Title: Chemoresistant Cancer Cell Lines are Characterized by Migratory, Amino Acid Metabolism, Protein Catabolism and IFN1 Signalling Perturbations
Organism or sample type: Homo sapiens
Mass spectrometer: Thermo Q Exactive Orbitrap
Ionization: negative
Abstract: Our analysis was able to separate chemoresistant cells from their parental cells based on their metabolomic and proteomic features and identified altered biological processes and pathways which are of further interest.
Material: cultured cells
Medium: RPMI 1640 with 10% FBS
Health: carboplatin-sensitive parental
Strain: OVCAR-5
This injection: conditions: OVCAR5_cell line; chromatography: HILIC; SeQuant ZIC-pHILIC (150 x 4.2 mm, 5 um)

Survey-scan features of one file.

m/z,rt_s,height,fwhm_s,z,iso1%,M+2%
96.9353,17,5.7e6,16,-,-,-
96.9354,35,5.3e6,9,-,-,-
96.9354,38,5.4e6,5,-,-,-
96.9353,54,5.5e6,22,-,-,-
98.9336,74,2.8e6,5,-,-,-
96.9353,118,5.6e6,8,-,-,-
96.9353,123,5.8e6,15,-,-,-
98.9335,124,2.8e6,5,-,-,-
96.9353,138,5.6e6,6,-,-,-
96.9353,144,5.2e6,5,-,-,-
96.9353,151,5.2e6,5,-,-,-
96.9354,158,5.3e6,7,-,-,-
96.9353,168,5.5e6,20,-,-,-
105.9356,174,4.9e6,168,-,-,-
514.3247,176,3.6e6,8,1,27,-
773.5321,179,1.2e7,8,1,48,19
819.5163,179,4.1e6,8,1,58,-
747.5164,180,5.9e6,9,1,41,15
745.5011,180,3.6e6,8,1,50,-
473.2815,182,7.7e6,12,1,33,6
273.1269,183,1.1e7,12,2,31,-
786.5274,183,7.6e6,8,1,47,-
760.5118,183,3.8e6,8,1,41,16
788.5405,183,3.6e6,8,1,48,16
861.5481,184,9.7e6,8,1,54,-
132.8676,185,1.4e7,13,-,-,-
134.8651,185,1.4e7,13,-,-,-
136.8626,185,5.5e6,13,-,-,-
339.1993,186,4.5e6,12,1,27,-
717.4828,187,7.3e6,37,1,44,-
325.1836,188,6.1e6,15,1,21,-
367.2847,188,4.9e6,18,-,-,-
311.2950,188,3.8e6,21,-,-,-
488.9674,190,1.2e7,9,1,9,-
311.1682,190,6.6e6,19,-,-,-
426.9670,191,1.0e8,14,-,-,-
428.9626,191,5.3e6,13,-,-,-
336.3267,191,2.9e6,16,-,-,-
327.1477,193,8.6e6,16,1,21,-
265.1473,194,9.0e8,15,1,14,4
297.1527,194,3.0e6,15,-,-,-
357.3004,195,2.1e7,33,1,31,-
427.9702,195,1.0e7,14,-,-,-
623.4549,195,6.6e6,14,1,47,17
96.9600,195,6.2e6,14,-,-,-
792.5377,195,4.5e6,44,-,-,-
95.9522,195,3.0e6,15,-,-,-
283.2637,196,4.2e8,29,1,20,2
281.2482,196,2.2e7,21,1,24,-
265.1711,196,4.1e6,15,-,-,-
265.1858,196,3.8e6,14,-,-,-
269.2481,196,5.4e6,22,-,-,-
613.5404,196,3.9e6,14,1,51,-
846.5849,197,8.0e6,59,-,-,-
820.5690,197,5.3e6,61,-,-,-
279.2325,197,3.3e6,14,-,-,-
283.2311,197,2.9e6,29,-,-,-
255.2325,199,5.3e8,33,1,18,2
401.2900,199,7.7e6,37,1,29,-
253.2169,199,4.3e6,14,1,22,58
297.2430,199,3.1e6,16,-,-,-
640.3990,200,1.1e7,15,1,38,-
241.2170,200,5.1e6,17,1,19,-
329.2692,201,2.0e7,36,1,23,-
341.3055,201,2.9e6,38,-,-,-
373.2588,202,6.6e6,33,-,-,-
374.2437,203,1.6e7,31,-,-,-
277.1439,203,6.9e6,11,1,22,-
436.2445,203,4.7e6,28,1,29,-
847.5886,203,3.7e6,83,-,-,-
255.2606,203,3.0e6,34,-,-,-
227.2013,204,3.3e7,21,1,17,-
818.5537,204,4.9e6,47,-,-,-
193.1470,205,6.0e6,14,-,-,-
347.2795,205,3.2e6,32,-,-,-
192.1440,206,1.4e8,14,2,24,-
219.1750,206,3.6e7,36,-,-,-
385.2951,207,1.3e8,14,1,22,4
199.1700,207,1.4e7,14,1,16,-
293.1756,207,1.1e7,12,1,18,-
375.2472,207,4.3e6,32,-,-,-
315.2899,209,7.7e6,34,-,-,-
220.1784,210,5.8e6,33,-,-,-
185.1543,210,3.0e6,10,-,-,-
597.3035,211,7.4e6,25,1,37,-
183.1387,213,2.3e8,9,1,12,1
171.1387,215,9.4e6,10,1,10,-
365.1168,217,4.0e6,11,1,21,-
157.1231,222,2.3e7,9,1,10,-
136.8626,228,5.3e6,43,-,-,-
333.0909,231,8.9e7,12,1,18,4
430.9889,231,3.1e6,14,-,-,-
192.0485,232,2.5e7,12,1,11,5
289.1012,232,5.5e6,11,1,18,-
143.1075,234,7.0e6,10,1,11,-
391.2846,241,2.6e7,24,1,29,-
539.4119,243,3.3e6,15,-,-,-
307.1117,243,2.8e7,20,1,18,-
201.1176,244,2.2e7,13,-,-,-
531.4253,245,5.0e6,14,-,-,-
